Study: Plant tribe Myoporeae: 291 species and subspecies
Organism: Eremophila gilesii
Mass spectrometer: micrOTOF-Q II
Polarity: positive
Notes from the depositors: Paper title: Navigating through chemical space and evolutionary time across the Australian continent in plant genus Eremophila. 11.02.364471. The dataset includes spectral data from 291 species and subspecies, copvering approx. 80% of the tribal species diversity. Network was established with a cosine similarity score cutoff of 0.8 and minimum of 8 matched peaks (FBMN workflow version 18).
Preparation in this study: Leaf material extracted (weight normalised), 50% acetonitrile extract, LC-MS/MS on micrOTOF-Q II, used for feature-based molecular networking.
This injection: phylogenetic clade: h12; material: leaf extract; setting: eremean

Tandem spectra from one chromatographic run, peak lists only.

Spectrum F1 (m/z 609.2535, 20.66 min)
strong (>30%): 591.259 592.264
medium (5-30%): 531.236 549.242 550.254 559.232 577.233 593.282

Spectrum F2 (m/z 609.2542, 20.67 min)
strong (>30%): 591.257 592.256
medium (5-30%): 531.245 532.234 549.254 550.251 559.233 577.283 593.255

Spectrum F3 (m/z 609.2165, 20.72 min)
strong (>30%): 591.256 592.271
medium (5-30%): 283.212 460.319 485.232 515.291 531.238 532.251 546.826 548.235 549.298 550.248 559.229 593.266 607.256

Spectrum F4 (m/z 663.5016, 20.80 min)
strong (>30%): 325.271
medium (5-30%): 289.248 307.265 321.240 326.274 339.258
weak (<5%): 109.112 121.109 149.134 246.205 265.198 271.236 289.285 303.227 308.276 327.298 327.370 340.260 340.326 395.710 401.317

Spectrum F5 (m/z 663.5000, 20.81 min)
strong (>30%): 325.274 326.278
medium (5-30%): 289.248 303.228 307.272 321.244 339.255
weak (<5%): 107.083 139.116 183.149 195.145 233.197 271.106 308.276 319.233 322.227 323.302 338.250 340.248 341.287 398.152 646.522

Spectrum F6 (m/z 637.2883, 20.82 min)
strong (>30%): 581.237
medium (5-30%): 201.159 273.169 339.254 394.093 525.158 526.191 582.257 583.240

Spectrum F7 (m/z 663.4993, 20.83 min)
strong (>30%): 325.273
medium (5-30%): 307.259 321.238 326.277 339.251
weak (<5%): 127.109 279.236 289.242 303.230 308.274 327.279 340.253 661.529

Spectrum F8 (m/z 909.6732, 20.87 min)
strong (>30%): 409.345 437.344 455.353 456.352
medium (5-30%): 177.163 205.159 410.351 438.340 457.351
weak (<5%): 187.143 189.155 203.179 206.159 247.182 249.192 261.172 327.240 391.332 392.335 411.330 411.361 583.414

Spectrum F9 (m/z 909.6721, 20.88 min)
strong (>30%): 409.345 410.350 437.341 455.351 456.352
medium (5-30%): 205.158 249.185 438.346 457.370
weak (<5%): 109.101 177.166 203.186 245.195 268.189 391.330 411.350 435.985 455.500 456.487 457.467 474.406 662.243

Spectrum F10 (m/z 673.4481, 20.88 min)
strong (>30%): 319.230 320.231
medium (5-30%): 121.100 133.143 135.122 165.128 183.154 273.225 289.218 291.302 301.221 303.229 317.215 318.204 320.309 321.234 321.274 335.217 339.246 340.251 354.242 639.453

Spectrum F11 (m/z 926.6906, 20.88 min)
strong (>30%): 455.354 456.356 472.377
medium (5-30%): 409.340 410.343 437.335 438.345 438.399 457.347 473.374
weak (<5%): 306.094 474.374 474.435

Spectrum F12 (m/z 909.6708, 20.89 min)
strong (>30%): 409.347 437.342 455.353 456.354
medium (5-30%): 177.167 203.183 205.161 410.351 411.349 438.348
weak (<5%): 109.100 191.184 206.163 249.191 391.337 392.336 457.354

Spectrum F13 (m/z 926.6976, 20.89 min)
strong (>30%): 455.350 456.357 472.374
medium (5-30%): 409.344 437.340 437.414 457.355 473.384
weak (<5%): 133.104 341.229 438.358 909.713

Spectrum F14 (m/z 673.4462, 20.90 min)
strong (>30%): 319.230
medium (5-30%): 165.130 301.214 302.219 303.223 317.211 317.256 320.231 321.231 335.235 339.252
weak (<5%): 93.082 135.111 137.133 173.133 205.174 257.231 299.208 318.210 353.225 657.464 657.545

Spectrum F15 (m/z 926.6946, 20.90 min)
strong (>30%): 455.352 456.355 472.377
medium (5-30%): 409.353 437.339 438.340 457.356 473.387
weak (<5%): 177.170 178.162 261.207 410.379 438.397 455.811 621.684 910.767

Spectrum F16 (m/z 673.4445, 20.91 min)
strong (>30%): 319.225
medium (5-30%): 301.216 320.231 321.235 335.222 339.253
weak (<5%): 137.134 165.139 183.142 197.196 291.237 303.236 307.293 317.219 337.239 340.253 353.229

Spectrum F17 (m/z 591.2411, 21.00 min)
strong (>30%): 381.225

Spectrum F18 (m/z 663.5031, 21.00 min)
strong (>30%): 325.272 326.280
medium (5-30%): 137.131 139.111 303.231 307.258 321.242 322.247 339.252
weak (<5%): 135.116 167.107 183.141 239.235 287.231 289.256 304.236 307.325 319.233 323.307 326.346 327.280 340.260

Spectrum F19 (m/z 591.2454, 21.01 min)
strong (>30%): 369.269 533.303 559.425

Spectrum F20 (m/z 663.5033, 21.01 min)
strong (>30%): 325.274
medium (5-30%): 139.111 183.137 303.233 307.260 321.243 322.247 326.276 339.250
weak (<5%): 95.080 121.097 137.130 165.126 271.235 289.253 290.255 308.265 309.290 327.279 340.248 644.423

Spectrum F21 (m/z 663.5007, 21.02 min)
strong (>30%): 325.274
medium (5-30%): 139.111 307.263 321.243 322.245 326.279 339.253
weak (<5%): 95.085 123.126 137.131 167.107 183.138 303.229 308.279 340.258

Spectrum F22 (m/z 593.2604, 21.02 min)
strong (>30%): 591.259
medium (5-30%): 138.088 303.243 381.116 482.255 533.258 591.393

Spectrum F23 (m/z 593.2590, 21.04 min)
strong (>30%): 533.259 591.271
medium (5-30%): 151.105 469.260 521.182 530.045 562.242 566.065

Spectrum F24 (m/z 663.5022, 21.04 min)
strong (>30%): 325.273
medium (5-30%): 139.110 303.239 307.260 321.245 322.247 326.280 339.256
weak (<5%): 121.101 137.133 167.105 183.138 289.251 304.230 308.266 327.280 340.251

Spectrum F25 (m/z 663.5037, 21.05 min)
strong (>30%): 325.273
medium (5-30%): 139.110 183.138 303.228 307.266 321.243 322.247 326.280 339.259
weak (<5%): 109.101 149.134 271.241 289.253 304.239 327.278 340.254

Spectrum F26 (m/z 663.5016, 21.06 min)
strong (>30%): 325.275
medium (5-30%): 139.116 303.228 307.261 321.242 326.279 339.248
weak (<5%): 137.130 183.140 289.251 304.225 309.240 322.245

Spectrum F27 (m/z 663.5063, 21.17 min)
strong (>30%): 325.274
medium (5-30%): 183.139 303.229 307.256 321.243 322.244 326.276 339.249
weak (<5%): 95.082 121.101 137.133 139.120 181.134 201.164 289.251 327.289 341.287

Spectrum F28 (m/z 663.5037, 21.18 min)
strong (>30%): 325.275
medium (5-30%): 289.253 303.230 307.262 321.244 322.246 326.276 339.255
weak (<5%): 81.070 109.101 121.101 137.138 139.114 165.130 183.140 271.248 304.232 327.273 340.251

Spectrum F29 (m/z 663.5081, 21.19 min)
strong (>30%): 325.274
medium (5-30%): 139.113 183.137 321.246 326.278 339.250
weak (<5%): 95.087 121.099 167.107 289.249 303.234 305.246 307.265 322.246 327.289

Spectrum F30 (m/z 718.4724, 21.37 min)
strong (>30%): 319.223 683.452 684.448
medium (5-30%): 153.101 201.183 241.131 255.212 301.225 302.221 315.195 320.226 321.227 337.240 345.212 347.229 348.227 363.211 365.227 371.247 383.257 427.234 685.457

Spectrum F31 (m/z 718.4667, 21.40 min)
strong (>30%): 319.225 683.451 684.452
medium (5-30%): 212.178 257.219 275.232 301.212 302.208 315.211 320.226 333.280 337.242 347.222 665.450 681.442 683.649 684.590 685.460

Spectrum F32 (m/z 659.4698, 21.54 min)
strong (>30%): 285.222 303.232 321.241 339.256 641.477
medium (5-30%): 81.069 95.085 109.097 123.117 129.089 148.121 233.166 247.173 257.224 267.207 304.234 305.243 322.251 325.282 340.256 611.462 642.477

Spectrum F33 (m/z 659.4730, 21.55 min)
strong (>30%): 285.223 303.230 321.241 339.250 641.472
medium (5-30%): 121.101 123.115 145.105 147.118 257.222 263.200 267.209 275.263 286.221 291.217 304.238 305.302 322.249 340.255 623.484 624.462 642.476

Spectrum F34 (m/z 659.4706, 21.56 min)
strong (>30%): 285.222 303.231 321.242 339.251 641.474
medium (5-30%): 81.066 123.120 257.218 267.209 286.247 301.208 304.233 322.242 340.257 623.464 642.479
weak (<5%): 109.103 119.084 161.134 163.148 175.145 291.243

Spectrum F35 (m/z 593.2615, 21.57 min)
strong (>30%): 119.098 474.732 533.247

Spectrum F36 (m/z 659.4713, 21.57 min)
strong (>30%): 285.221 303.233 321.242 339.254 641.478
medium (5-30%): 123.115 267.216 273.219 286.220 304.242 322.247 325.273 340.255 623.466 642.478
weak (<5%): 109.103 133.103 149.135 247.166 257.240 353.244 624.471

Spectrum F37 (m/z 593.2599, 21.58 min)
strong (>30%): 533.261 534.245 534.362
medium (5-30%): 254.115 497.479

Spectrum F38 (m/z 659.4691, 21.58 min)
strong (>30%): 285.223 303.233 321.242 339.253
medium (5-30%): 95.089 123.116 163.150 257.213 267.210 286.229 304.229 322.245 325.270 340.255 623.468 624.502 641.473 642.481
weak (<5%): 201.167 211.148 268.213 321.360

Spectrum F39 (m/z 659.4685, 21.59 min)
strong (>30%): 285.222 303.231 321.244 339.251 641.481
medium (5-30%): 95.086 123.116 133.099 135.118 257.224 267.214 304.233 305.237 307.287 319.224 322.246 325.276 340.260 623.450 623.491 642.480 643.488

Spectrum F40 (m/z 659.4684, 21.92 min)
strong (>30%): 303.232 321.249 623.463 641.479
medium (5-30%): 79.066 175.154 257.227 283.209 285.222 286.223 301.230 304.234 305.255 319.224 323.255 605.453 624.516 624.666 642.455 642.554 643.478 643.548

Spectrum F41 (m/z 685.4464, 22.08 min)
strong (>30%): 303.232 321.243
medium (5-30%): 221.146 269.185 285.223 291.235 297.187 304.257 312.185 315.194 316.203 317.222 322.246 339.241 347.233 348.227 365.244 429.420 589.451 653.516 667.543 683.438

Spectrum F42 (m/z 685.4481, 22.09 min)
strong (>30%): 303.229 321.240
medium (5-30%): 123.120 175.150 211.175 275.233 285.225 291.230 297.181 303.287 304.230 315.194 316.202 321.354 322.247 329.207 339.251 347.216 348.214 635.476
weak (<5%): 135.117 269.188

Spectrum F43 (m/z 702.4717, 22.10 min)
strong (>30%): 303.230 321.243 685.460
medium (5-30%): 123.115 191.149 285.214 297.181 304.233 305.238 315.198 316.209 318.207 322.244 329.230 339.253 347.216 366.258 587.559 669.459 685.737 686.461 687.470

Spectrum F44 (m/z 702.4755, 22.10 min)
strong (>30%): 303.237 321.242
medium (5-30%): 123.119 247.196 269.193 285.215 287.198 291.230 304.240 315.198 317.212 322.240 339.247 347.219 537.645 667.442 670.461 685.495 686.494 687.455
weak (<5%): 307.245 365.229

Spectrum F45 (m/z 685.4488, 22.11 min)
strong (>30%): 303.232 321.241
medium (5-30%): 123.112 207.133 269.190 285.221 289.214 304.235 315.195 322.246 339.248 347.217 365.226
weak (<5%): 173.133 275.234 287.193 291.223 297.186 305.256 316.197 340.255 349.215

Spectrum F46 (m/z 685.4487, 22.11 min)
strong (>30%): 303.231 321.242
medium (5-30%): 109.100 285.225 297.181 304.241 315.191 316.200 322.250 339.252 347.219
weak (<5%): 95.084 123.135 137.133 163.114 275.239 287.194 289.228 291.233 323.249 635.434 667.448

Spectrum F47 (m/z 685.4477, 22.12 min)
strong (>30%): 303.230 321.245 322.247
medium (5-30%): 123.113 181.108 269.186 285.221 291.231 297.184 304.238 315.197 339.255 347.218
weak (<5%): 123.147 257.227 275.233 276.242 287.208 316.199 329.200 340.247 348.225

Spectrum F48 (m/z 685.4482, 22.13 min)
strong (>30%): 303.232 321.242
medium (5-30%): 285.220 297.186 304.234 315.195 316.205 322.249 339.249 347.221
weak (<5%): 123.116 161.128 163.144 267.212 269.187 270.196 275.244 287.195 291.231 333.202 348.229 365.260

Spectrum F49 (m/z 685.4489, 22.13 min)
strong (>30%): 303.231 321.243
medium (5-30%): 123.121 269.185 287.197 291.235 297.188 304.230 315.198 316.198 322.251 339.250 347.217
weak (<5%): 81.073 221.175 267.215 279.179 285.225 298.195 301.283 365.219 669.455

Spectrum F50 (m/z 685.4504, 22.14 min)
strong (>30%): 303.231 321.242
medium (5-30%): 123.116 285.225 291.230 297.183 304.249 315.195 316.197 322.248 339.255 347.224 685.459
weak (<5%): 257.228 267.218 269.190 287.200 291.287 319.239 323.261 333.208 667.474

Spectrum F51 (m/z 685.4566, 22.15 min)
strong (>30%): 303.229 321.243
medium (5-30%): 269.190 285.222 291.238 297.185 304.238 315.197 316.215 322.246 329.205 333.206 339.254 347.215 635.420
weak (<5%): 123.119 217.160 263.200 348.229 365.244 651.448 667.446

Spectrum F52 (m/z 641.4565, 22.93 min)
strong (>30%): 317.211
medium (5-30%): 95.087 118.093 119.089 123.118 149.140 175.162 271.245 289.224 290.330 299.202 301.203 305.254 307.265 318.214 319.229 325.284 335.220 337.222 623.479 624.467 624.533

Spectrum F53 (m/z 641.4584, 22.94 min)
strong (>30%): 317.213 318.215
medium (5-30%): 81.093 93.075 133.099 137.153 149.133 199.138 259.242 271.239 281.197 289.254 301.210 307.264 308.270 315.173 317.301 319.227 335.221 594.491 623.467 623.576

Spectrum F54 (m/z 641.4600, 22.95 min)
strong (>30%): 317.210
medium (5-30%): 255.204 271.258 273.217 285.232 287.278 289.252 289.283 307.266 318.215 319.218 335.226 337.231 623.455 624.468
weak (<5%): 165.090 214.128 220.175 274.234 283.203 301.216 641.465

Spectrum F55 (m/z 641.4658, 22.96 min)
strong (>30%): 317.208
medium (5-30%): 137.142 138.132 149.129 163.149 187.104 243.203 271.234 287.224 289.251 299.197 300.215 303.231 307.265 308.260 318.221 319.224 319.284 325.263 335.239 623.434 623.530

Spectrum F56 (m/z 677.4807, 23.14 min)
strong (>30%): 339.253
medium (5-30%): 303.235 321.246 340.256
weak (<5%): 341.258

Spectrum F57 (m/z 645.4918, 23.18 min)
strong (>30%): 95.086 109.122 135.132 139.107 191.187 193.125 271.240 289.261 301.258 303.230 307.266 307.343 315.219 325.265 434.856 591.457 597.502 609.473 611.512 627.519 628.499 628.561

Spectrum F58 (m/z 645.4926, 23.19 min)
strong (>30%): 271.243 271.282 289.248 303.232 307.258 321.244 325.274 597.492 609.485 610.519 627.513 627.612
medium (5-30%): 109.103 135.116 141.116 272.242 273.273 276.225 285.227 304.235 319.221 628.495

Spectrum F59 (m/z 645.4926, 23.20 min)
strong (>30%): 95.086 123.117 177.165 271.246 289.255 303.229 304.230 307.262 321.241 325.284 339.255 597.483 598.489 609.488 610.509 627.500 628.509
medium (5-30%): 161.136 286.217 303.295 322.248 591.487

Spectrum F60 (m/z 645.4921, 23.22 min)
strong (>30%): 257.226 259.247 271.246 285.223 289.255 303.229 307.265 321.244 325.283 598.492 609.494 610.500 627.493 628.497
medium (5-30%): 95.088 123.116 201.163 272.240 322.234 339.250 591.490 597.494

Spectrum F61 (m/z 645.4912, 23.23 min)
strong (>30%): 123.116 135.115 271.245 285.222 289.253 303.229 307.258 321.244 325.277 339.255 609.483 627.504 628.502
medium (5-30%): 95.084 163.148 215.184 259.248 340.253 591.478 597.490 598.490 610.492

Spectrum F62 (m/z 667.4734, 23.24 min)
strong (>30%): 185.095 307.247 503.461

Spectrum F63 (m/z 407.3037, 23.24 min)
strong (>30%): 179.106
medium (5-30%): 73.074 93.068 95.047 107.088 133.101 134.103 135.116 137.094 161.096 180.117
